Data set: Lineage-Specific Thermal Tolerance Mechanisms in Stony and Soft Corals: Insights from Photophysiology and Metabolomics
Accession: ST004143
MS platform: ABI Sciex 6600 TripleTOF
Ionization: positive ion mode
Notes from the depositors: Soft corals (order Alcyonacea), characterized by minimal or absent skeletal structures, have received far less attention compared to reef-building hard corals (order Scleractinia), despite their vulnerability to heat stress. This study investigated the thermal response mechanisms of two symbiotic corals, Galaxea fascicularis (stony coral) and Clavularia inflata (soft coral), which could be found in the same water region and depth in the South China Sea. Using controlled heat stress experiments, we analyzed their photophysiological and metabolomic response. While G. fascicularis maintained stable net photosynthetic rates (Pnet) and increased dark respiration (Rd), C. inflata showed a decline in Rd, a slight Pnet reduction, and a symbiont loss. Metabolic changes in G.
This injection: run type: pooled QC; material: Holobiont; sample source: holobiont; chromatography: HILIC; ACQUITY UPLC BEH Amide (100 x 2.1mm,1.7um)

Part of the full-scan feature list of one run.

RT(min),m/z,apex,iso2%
0.64,297.108,6.0e6,-
0.64,221.056,5.8e6,-
0.64,219.076,5.6e6,-
0.64,191.045,5.5e6,-
0.64,393.128,5.4e6,-
0.64,467.167,4.9e6,-
0.64,201.164,4.4e6,-
0.64,356.134,4.4e6,-
0.64,203.082,4.1e6,-
0.64,207.077,4.0e6,-
0.66,335.258,1.5e7,-
0.66,411.311,1.3e7,-
0.66,404.166,1.3e7,-
0.66,253.082,1.3e7,-
0.66,341.134,1.3e7,-
0.66,593.276,1.3e7,-
0.66,387.140,1.2e7,-
0.66,98.984,1.2e7,-
0.66,359.258,1.2e7,-
0.66,718.532,1.2e7,-
0.66,528.259,1.2e7,-
0.66,487.157,1.2e7,-
0.66,167.045,1.1e7,-
0.66,468.162,1.1e7,-
0.66,155.011,1.0e7,-
0.66,195.076,9.8e6,-
0.66,500.362,9.6e6,-
0.66,339.120,9.0e6,-
0.66,126.055,8.6e6,-
0.66,214.071,8.3e6,-
0.66,357.129,8.1e6,-
0.66,762.558,6.5e6,-
0.66,450.151,6.2e6,-
0.66,653.307,6.0e6,-
0.66,478.349,5.8e6,-
0.66,122.024,5.1e6,-
0.66,436.135,5.0e6,-
0.66,181.061,5.0e6,-
0.66,161.133,4.9e6,-
0.66,285.221,4.9e6,-
0.66,203.180,4.0e6,-
0.66,327.119,3.9e6,-
0.66,169.101,3.9e6,-
0.67,299.107,5.8e6,-
0.68,225.087,8.6e6,-
0.68,179.045,6.6e6,-
0.68,299.124,5.3e6,-
0.68,652.255,5.1e6,-
0.68,675.272,4.1e6,-
0.69,572.504,1.3e7,-
0.69,734.557,9.5e6,-
0.69,410.233,9.4e6,-
0.69,804.330,9.3e6,-
0.69,510.208,8.1e6,-
0.69,558.489,6.5e6,-
0.69,922.357,6.4e6,-
0.69,635.256,6.3e6,-
0.69,554.494,6.0e6,-
0.69,700.293,6.0e6,-
0.69,321.156,5.5e6,-
0.69,550.223,5.5e6,-
0.69,765.283,5.0e6,-
0.69,524.225,4.9e6,-
0.69,428.244,4.8e6,-
0.69,649.272,4.7e6,-
0.69,433.182,4.4e6,-
0.69,752.568,3.4e6,-
0.69,425.175,3.0e6,-
0.69,767.298,2.5e6,-
0.69,563.204,2.5e6,-
0.69,269.226,2.3e6,-
0.70,790.315,1.2e7,-
0.70,720.541,6.5e6,-
0.70,825.341,6.3e6,-
0.70,570.229,6.2e6,-
0.70,505.291,5.5e6,-
0.70,745.355,5.0e6,-
0.70,799.316,4.4e6,-
0.70,597.317,4.0e6,-
0.70,73.919,3.6e6,-
0.70,412.249,3.6e6,-
0.70,662.317,3.5e6,-
0.70,447.197,2.9e6,-
0.70,709.295,2.5e6,-
0.70,75.476,2.3e6,-
0.71,674.365,7.8e6,-
0.71,936.372,5.4e6,-
0.71,402.394,4.5e6,-
0.71,655.255,3.8e6,-
0.71,514.167,2.3e6,-
0.72,193.024,1.3e7,-
0.72,385.161,9.2e6,-
0.72,737.289,8.5e6,-
0.72,399.178,5.5e6,-
0.72,440.167,2.9e6,-
0.73,723.273,1.4e7,-
0.73,695.277,5.0e6,-
0.73,779.299,4.2e6,-
0.73,310.238,3.8e6,-
0.73,576.217,3.3e6,-
0.73,682.262,2.1e6,-
0.73,423.326,1.9e6,-
0.74,374.363,1.4e7,-
0.74,753.282,3.1e6,-
0.74,923.360,2.8e6,-
0.74,426.151,1.6e6,-
0.75,300.290,4.3e6,-
0.75,709.258,3.7e6,-
0.75,582.230,2.1e6,-
0.76,257.077,1.0e7,-
0.76,608.257,6.5e6,-
0.76,241.082,2.7e6,-
0.78,394.161,4.9e6,-
0.78,405.150,4.3e6,-
0.78,294.243,4.2e6,-
0.78,644.495,3.0e6,-
0.78,201.164,1.7e6,-
0.78,183.117,1.7e6,-
0.79,381.300,1.4e7,-
0.79,386.400,2.7e6,-
0.79,318.138,2.5e6,-
0.79,390.358,2.1e6,-
0.79,284.124,1.9e6,-
0.79,355.248,1.4e6,-
0.80,359.372,1.0e7,-
0.80,819.501,2.9e6,-
0.80,817.487,2.8e6,-
0.80,621.205,2.4e6,-
0.81,635.467,1.5e7,-
0.81,814.546,1.4e7,15
0.81,359.258,9.9e6,-
0.81,538.374,4.2e6,-
0.81,494.384,3.5e6,-
0.81,612.205,2.0e6,-
0.81,267.211,1.9e6,-
0.82,611.467,1.1e7,-
0.82,337.274,7.6e6,-
0.82,399.121,6.0e6,-
0.82,257.190,5.9e6,-
0.82,319.227,5.1e6,-
0.82,793.485,4.8e6,-
0.82,353.269,4.3e6,-
0.82,241.195,4.2e6,-
0.82,589.426,4.1e6,-
0.82,584.209,3.9e6,-
0.82,239.179,3.8e6,-
0.82,259.206,3.8e6,-
0.82,613.482,3.3e6,-
0.82,161.133,2.6e6,-
0.82,171.117,1.8e6,-
0.82,169.101,1.7e6,-
0.83,791.471,7.2e6,-
0.83,311.258,4.4e6,-
0.83,328.150,2.9e6,-
0.83,287.124,2.3e6,-
0.83,572.208,1.4e6,-
0.84,305.211,7.3e6,-
0.84,313.274,6.7e6,-
0.84,732.546,4.8e6,-
0.84,166.134,3.1e6,-
0.84,908.340,3.0e6,-
0.84,277.216,2.4e6,-
0.84,296.124,2.2e6,-
0.84,453.198,2.1e6,-
0.84,488.161,1.5e6,-
0.85,357.129,5.0e6,-
0.85,160.097,3.8e6,-
0.85,409.331,2.7e6,-
0.85,431.167,1.9e6,-
0.86,284.088,1.6e7,-
0.86,333.166,6.6e6,-
0.86,469.195,4.4e6,-
0.86,751.267,3.1e6,-
0.86,375.289,3.1e6,-
0.86,162.113,2.7e6,-
0.86,239.103,2.3e6,-
0.86,193.061,2.2e6,-
0.87,405.277,8.9e6,-
0.87,359.295,6.9e6,-
0.87,487.157,6.7e6,-
0.87,307.227,6.7e6,-
0.87,155.010,5.0e6,-
0.87,422.303,3.3e6,-
0.87,325.238,2.7e6,-
0.87,254.129,2.5e6,-
0.87,331.299,2.1e6,-
0.87,206.139,2.1e6,-
0.87,279.232,2.1e6,-
0.87,349.310,1.9e6,-
0.87,268.300,1.6e6,-
0.87,320.307,1.2e6,-
0.89,487.192,5.7e6,-
0.89,748.542,2.8e6,-
0.89,397.295,2.7e6,-
0.89,894.325,1.5e6,-
0.89,848.320,1.4e6,-
0.90,340.114,8.4e6,-
0.90,322.103,6.9e6,-
0.90,295.238,6.7e6,-
0.90,393.300,5.7e6,-
0.90,363.290,4.9e6,-
0.90,249.185,3.5e6,-
0.90,818.505,2.5e6,-
0.90,605.421,2.2e6,-
0.91,277.180,1.3e7,-
0.91,273.108,7.6e6,-
0.91,225.087,5.5e6,-
0.91,347.258,4.7e6,-
0.91,385.125,4.1e6,-
0.91,411.189,3.2e6,-
0.91,185.056,2.4e6,-
0.91,820.599,2.0e6,-
0.91,588.412,1.9e6,-
0.91,227.067,1.7e6,-
0.91,181.122,1.4e6,-
0.92,614.256,5.8e6,-
0.92,179.045,4.4e6,-
0.92,293.211,3.9e6,-
0.92,179.143,2.4e6,-
0.92,316.103,1.9e6,-
0.92,266.114,1.6e6,-
0.93,331.263,1.0e7,-
0.93,574.432,3.0e6,-
0.93,189.087,2.6e6,-
0.93,240.098,2.6e6,-
0.93,259.129,2.5e6,-
0.93,216.077,2.5e6,-
0.93,241.118,2.0e6,-
0.93,417.151,1.7e6,-
0.93,785.300,1.4e6,-
0.94,473.177,1.5e7,-
0.94,600.241,9.4e6,-
0.94,343.114,4.8e6,-
0.94,369.264,3.6e6,-
0.94,321.279,3.6e6,-
0.94,251.201,2.5e6,-
0.94,792.567,2.2e6,-
0.94,403.284,1.4e6,-
0.95,303.268,3.4e6,-
0.95,176.985,1.9e6,-
0.95,519.183,1.7e6,-
0.95,510.173,1.4e6,-
0.95,207.018,1.1e6,-
0.95,165.991,1.1e6,-
0.96,365.269,1.3e7,-
0.96,430.182,8.0e6,-
0.96,434.322,7.3e6,-
0.96,283.011,6.4e6,-
0.96,542.198,5.7e6,-
0.96,261.108,5.1e6,-
0.96,425.809,3.5e6,-
0.96,456.198,3.0e6,-
0.96,97.040,2.8e6,-
0.96,243.098,2.7e6,-
0.96,833.574,2.3e6,-
0.96,464.239,2.0e6,-
0.96,306.097,2.0e6,-
0.96,645.234,1.8e6,-
0.96,444.198,1.4e6,-
0.97,129.066,1.5e7,-
0.97,850.610,8.7e6,-
0.97,281.013,6.9e6,-
0.97,344.145,6.2e6,-
0.97,429.373,3.5e6,-
0.97,259.093,2.0e6,-
0.97,174.987,1.7e6,-
0.97,560.417,1.5e6,-
0.97,372.149,1.5e6,-
0.98,321.243,1.2e7,-
0.98,355.248,9.1e6,-
0.98,157.061,7.9e6,-
0.98,100.076,4.3e6,-
0.98,429.203,3.1e6,-
0.98,428.366,2.4e6,-
0.98,287.066,2.1e6,-
0.98,98.060,2.0e6,-
0.98,569.385,2.0e6,-
0.98,407.356,1.7e6,-
0.98,637.235,1.6e6,-
0.98,417.202,1.5e6,-
0.98,709.257,1.4e6,-
0.98,862.337,1.2e6,-
0.98,216.087,1.2e6,-
0.99,126.055,1.0e7,-
0.99,590.427,9.1e6,-
0.99,612.409,8.4e6,-
0.99,282.120,7.1e6,-
0.99,353.269,6.5e6,-
0.99,452.240,3.4e6,-
0.99,237.064,2.5e6,-
0.99,318.138,2.4e6,-
0.99,459.162,2.1e6,-
0.99,219.098,1.9e6,-
0.99,388.144,1.7e6,-
0.99,292.129,1.4e6,-
0.99,86.097,1.2e6,-
0.99,413.120,1.1e6,-
0.99,804.577,1.1e6,-
1.01,339.253,9.4e6,-
1.01,245.113,7.5e6,-
1.01,338.135,4.0e6,-
1.01,498.172,3.1e6,-
1.01,305.134,2.1e6,-
1.01,834.579,1.4e6,-
1.02,894.636,5.3e6,-
1.02,227.103,4.7e6,-
1.02,381.129,2.2e6,-
1.03,289.103,1.6e7,-
1.03,546.401,1.0e7,-
1.03,447.822,2.4e6,-
1.03,303.232,2.2e6,-
1.03,455.385,2.0e6,-
1.03,79.021,1.9e6,-
1.03,572.504,1.7e6,-
1.03,386.400,1.5e6,-
1.03,81.070,1.2e6,-
1.03,285.108,1.1e6,-
1.04,456.335,7.9e6,-
1.04,137.071,5.4e6,-
1.04,430.190,2.9e6,-
1.04,198.077,1.3e6,-
1.05,604.567,3.4e6,-
1.05,667.242,1.8e6,-
1.05,554.199,1.7e6,-
1.05,397.295,1.4e6,-
1.05,468.238,1.3e6,-
1.06,766.619,8.5e6,-
1.06,317.211,5.0e6,-
1.06,304.264,3.1e6,-
1.06,576.217,1.8e6,-
1.06,734.557,1.5e6,-
1.06,471.161,1.5e6,-
1.06,485.356,1.4e6,-
1.06,307.227,1.2e6,-
1.06,215.129,1.2e6,-
1.06,780.635,1.2e6,-
1.07,97.076,1.5e7,-
1.07,109.076,1.0e7,-
1.07,84.056,8.8e6,-
1.07,123.092,7.3e6,-
1.07,122.071,6.6e6,-
1.07,111.092,6.1e6,-
1.07,82.065,4.3e6,-
1.07,148.087,4.3e6,-
1.07,112.087,4.2e6,-
1.07,453.150,4.1e6,-
1.07,85.076,4.0e6,-
1.07,333.206,3.7e6,-
1.07,108.081,3.7e6,-
1.07,175.098,3.7e6,-
1.07,120.056,3.6e6,-
1.07,122.097,3.4e6,-
1.07,96.081,3.4e6,-
1.07,138.103,3.1e6,-
1.07,173.082,3.0e6,-
1.07,99.067,3.0e6,-
1.07,135.067,2.9e6,-
1.07,176.118,2.8e6,-
1.07,133.076,2.8e6,-
1.07,165.114,2.8e6,-
1.07,99.092,2.7e6,-
1.07,121.076,2.6e6,-
1.07,150.103,2.6e6,-
1.07,147.092,2.5e6,-
1.07,172.087,2.4e6,-
1.07,135.092,2.2e6,-
1.07,87.092,2.2e6,-
1.07,164.118,2.1e6,-
1.07,161.107,2.1e6,-
1.07,201.113,2.1e6,-
1.07,185.082,2.0e6,-
1.07,119.061,1.9e6,-
1.07,158.071,1.9e6,-
1.07,188.118,1.9e6,-
1.07,107.061,1.9e6,-
1.07,173.107,1.8e6,-
1.07,159.067,1.8e6,-
1.07,159.092,1.7e6,-
1.07,163.123,1.6e6,-
1.07,149.107,1.4e6,-
1.07,152.118,1.4e6,-
1.07,146.071,1.4e6,-
1.07,673.234,1.3e6,-
1.07,175.123,1.3e6,-
1.07,213.088,1.2e6,-
1.07,163.087,1.2e6,-
1.07,203.129,1.1e6,-
1.07,676.233,1.1e6,-
1.08,124.087,1.3e7,-
1.08,110.071,1.2e7,-
1.08,98.071,1.2e7,-
1.08,478.348,1.1e7,-
1.08,95.061,8.6e6,-
1.08,351.217,5.2e6,-
1.08,296.124,4.6e6,-
1.08,163.098,4.3e6,-
1.08,73.076,4.1e6,-
1.08,149.082,3.9e6,-
1.08,94.065,3.7e6,-
1.08,161.082,3.7e6,-
